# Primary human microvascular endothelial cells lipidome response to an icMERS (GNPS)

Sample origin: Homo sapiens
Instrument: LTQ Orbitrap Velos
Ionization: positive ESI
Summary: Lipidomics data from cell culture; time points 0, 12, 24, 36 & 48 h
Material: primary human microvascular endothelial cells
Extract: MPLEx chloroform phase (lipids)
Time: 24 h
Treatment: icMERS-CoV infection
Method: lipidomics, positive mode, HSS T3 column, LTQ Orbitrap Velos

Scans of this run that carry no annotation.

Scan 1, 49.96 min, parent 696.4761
# m/z	int (%)
95.0847	27
153.0902	34
184.0728	67
221.1538	35
222.1557	31
351.3349	42
363.1692	51
364.1736	74
365.1799	31
384.4191	44
404.2027	27
455.1924	27
472.1950	35
473.1963	36
480.2365	29
481.2461	73
482.2454	45
511.2626	59
512.2604	47
528.2597	55
529.2632	100
536.3032	27
537.3033	55
567.3162	38
568.3208	27
585.3231	38
593.3574	38
660.6436	86

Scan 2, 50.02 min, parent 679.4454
# m/z	int (%)
567.3715	14
605.4332	7
607.4625	9
623.4430	99
661.5140	100

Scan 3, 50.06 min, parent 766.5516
# m/z	int (%)
184.1472	13
375.2782	10
392.3349	5
403.3937	8
413.3680	5
498.2714	4
580.5973	5
581.5640	14
623.5209	6
624.9709	6
625.5788	100
647.5299	5
668.6577	5
679.4932	88
680.6308	5
707.5529	13
708.6556	5
720.6625	7
731.4399	4
748.6508	32
749.6392	49

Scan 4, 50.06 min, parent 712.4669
# m/z	int (%)
95.0851	5
109.1007	8
184.0728	100
199.1320	22
203.1789	5
215.1263	6
227.1625	4
269.2474	12
285.2412	24
309.2766	17
527.2504	5
571.4700	33
583.3163	10
639.3814	8

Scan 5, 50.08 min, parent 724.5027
# m/z	int (%)
383.1390	5
439.2014	23
455.1969	10
493.2484	13
495.2638	31
511.2589	100
549.3104	20
551.3265	10
567.3214	65
605.3729	15
623.3840	17
661.4366	6

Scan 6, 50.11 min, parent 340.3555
# m/z	int (%)
130.9908	1
276.0421	1
324.9853	14
326.9651	1
340.3565	100

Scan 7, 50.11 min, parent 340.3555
# m/z	int (%)
322.4322	8
323.3728	7
324.9960	100

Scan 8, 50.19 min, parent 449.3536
# m/z	int (%)
85.1109	13
100.1341	5
123.1053	8
141.1016	27
142.1395	22
143.1366	5
149.0161	5
151.1429	5
289.2906	14
290.1989	27
291.1718	32
308.2140	7
309.2080	10
373.3774	4
391.4599	14
393.3436	5
407.4709	4
413.4361	8
431.4214	58
432.3143	10
433.1116	100

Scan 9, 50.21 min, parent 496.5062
# m/z	int (%)
300.3684	3
439.0159	5
440.2999	27
441.2256	6
450.5185	4
461.3942	3
478.5453	37
479.4840	74
496.5125	100

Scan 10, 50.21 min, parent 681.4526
# m/z	int (%)
438.1888	8
439.1937	10
440.2047	6
441.2079	7
475.2603	5
493.2488	9
494.2517	38
495.2553	56
496.2673	11
497.2704	13
513.2661	7
549.3104	6
550.3141	44
551.3170	100
606.3769	9
607.3796	42
663.4435	7

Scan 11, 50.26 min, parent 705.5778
# m/z	int (%)
184.0727	100
185.0762	27
186.0770	10

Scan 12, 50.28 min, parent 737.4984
# m/z	int (%)
184.0990	17
185.2156	5
427.3513	5
483.4957	9
551.6874	7
552.5965	100
596.6218	6
639.6067	9
650.5571	6
660.8685	4
661.6013	6
678.5466	12
679.5919	75
681.5810	5
691.6149	7
707.6263	10
719.6724	17
720.6818	9

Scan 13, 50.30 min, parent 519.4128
# m/z	int (%)
123.1230	5
193.0761	4
461.4052	8
463.2651	15
473.4168	7
483.5847	5
501.4589	100
502.4989	5

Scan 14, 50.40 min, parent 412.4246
# m/z	int (%)
301.1875	11
351.7874	4
394.4462	100

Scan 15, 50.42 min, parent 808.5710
# m/z	int (%)
184.0560	100
185.0446	19
186.1149	6
537.3626	7
621.6016	12
623.6506	4
649.6229	14
650.5428	11
666.5355	6
678.5527	9
694.6551	4
762.7599	9
790.7368	4

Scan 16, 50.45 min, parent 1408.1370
# m/z	int (%)
703.6434	78
704.6260	100
705.5977	30
718.5988	4
886.6952	48
887.6830	78
888.6643	32

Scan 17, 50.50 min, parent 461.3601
# m/z	int (%)
85.1046	41
99.1095	42
113.1252	9
141.0616	76
149.0292	9
155.1138	64
195.1476	8
289.0822	100
303.1064	84
307.2134	35
321.2251	30
443.4760	10
445.0725	65

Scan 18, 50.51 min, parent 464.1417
# m/z	int (%)
149.0440	27
192.0744	7
227.0413	8
229.2451	8
252.8341	8
263.7039	8
341.0191	30
342.0159	19
343.0146	100
343.2600	8
351.3217	23
359.0274	10
360.0282	25
361.0250	81
431.0851	30
450.3573	9
462.2440	9

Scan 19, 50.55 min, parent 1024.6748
# m/z	int (%)
283.2608	10
309.1792	10
311.1539	6
353.3200	4
520.5665	44
538.5074	13
539.6068	4
682.5522	8
742.6125	6
844.7192	6
862.5410	21
866.8678	8
882.7179	7
894.6081	7
1006.7451	100
1007.7205	5

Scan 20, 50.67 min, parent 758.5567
# m/z	int (%)
184.0239	100
185.0338	26
186.0287	11

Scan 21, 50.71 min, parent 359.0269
# m/z	int (%)
107.1226	33
123.1415	15
135.1738	25
177.2310	25
184.2051	12
188.1815	11
191.2471	99
201.1656	28
207.2637	15
215.1869	9
227.2635	13
229.2406	10
232.1891	13
246.0750	10
251.1879	13
275.2422	33
303.2304	59
341.3825	100
342.0397	10

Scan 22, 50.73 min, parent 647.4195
# m/z	int (%)
479.2328	4
535.2957	23
591.3582	41
647.4203	100

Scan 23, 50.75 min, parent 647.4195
# m/z	int (%)
535.3140	10
591.3719	100

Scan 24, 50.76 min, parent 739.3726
# m/z	int (%)
184.0848	11
598.5592	14
648.4880	5
721.5201	10
722.4114	100

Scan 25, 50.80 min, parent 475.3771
# m/z	int (%)
99.1017	30
141.1078	40
149.0665	7
155.1686	29
169.1400	23
289.1863	48
303.1030	35
307.1480	32
317.3140	23
321.2410	21
335.2752	25
363.3082	6
405.4547	5
419.2494	100
420.2389	4
457.5351	33
458.4221	4

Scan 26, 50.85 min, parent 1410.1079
# m/z	int (%)
703.6940	69
704.6936	42
705.8141	10
706.6637	84
707.6122	44
720.6658	9
721.6457	5
887.8176	5
889.0256	14
889.7777	100
890.7028	66

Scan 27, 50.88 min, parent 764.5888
# m/z	int (%)
184.0666	30
577.5890	5
578.5728	8
579.5558	100
623.5312	47
706.6017	68

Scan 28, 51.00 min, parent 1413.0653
# m/z	int (%)
706.6097	100
707.5940	37
720.6175	14
721.6156	6
889.6757	6
890.7473	6
891.7145	5

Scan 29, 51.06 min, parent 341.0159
# m/z	int (%)
324.9854	19
326.9649	1
341.0165	100

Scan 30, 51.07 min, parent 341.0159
# m/z	int (%)
267.3313	9
285.3586	15
325.0089	100
326.0070	75
326.8519	7
